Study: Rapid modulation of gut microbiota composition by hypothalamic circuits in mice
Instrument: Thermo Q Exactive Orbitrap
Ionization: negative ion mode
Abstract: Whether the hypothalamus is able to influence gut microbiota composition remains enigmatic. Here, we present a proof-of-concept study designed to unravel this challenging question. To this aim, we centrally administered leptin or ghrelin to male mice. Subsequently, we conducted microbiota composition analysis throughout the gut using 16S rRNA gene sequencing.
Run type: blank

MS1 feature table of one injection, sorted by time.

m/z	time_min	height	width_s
251.1000	16.54	5.8e5	16
229.1184	16.54	4.7e5	16
138.0947	16.54	2.5e5	16
91.0016	16.60	1.4e6	58
87.0094	16.65	5.6e5	16
146.9671	16.71	9.3e6	16
90.9811	16.76	3.7e5	29
91.0044	16.81	1.9e8	13
132.8691	16.81	7.8e5	123
187.8617	16.81	7.1e5	13
214.8806	16.81	6.3e5	13
189.8588	16.81	4.7e5	13
91.0043	16.92	1.9e8	13
89.0251	16.98	1.4e6	45
231.9319	16.98	4.8e5	80
91.0044	17.19	1.9e8	13
61.9883	17.19	7.2e6	45
91.0044	17.30	2.0e8	35
68.9958	17.35	6.6e5	32
146.9671	17.51	1.0e7	42
92.0077	17.51	4.6e6	26
91.0043	17.57	2.0e8	32
91.0274	17.62	4.1e5	58
68.9957	17.67	5.7e5	16
91.0284	17.73	3.2e5	16
61.9883	17.89	6.5e6	19
146.9671	17.99	9.7e6	13
90.9809	17.99	3.5e5	23
91.0043	18.05	1.9e8	16
180.9739	18.05	2.7e5	254
146.9672	18.16	9.8e6	23
68.9958	18.16	5.9e5	45
91.0044	18.32	2.0e8	39
91.0272	18.42	3.8e5	35
61.9883	18.48	7.1e6	35
91.0278	18.59	3.5e5	42
87.0094	18.64	5.9e5	142
61.9883	18.69	6.9e6	19
89.0251	18.69	1.8e6	171
90.9810	18.69	3.9e5	74
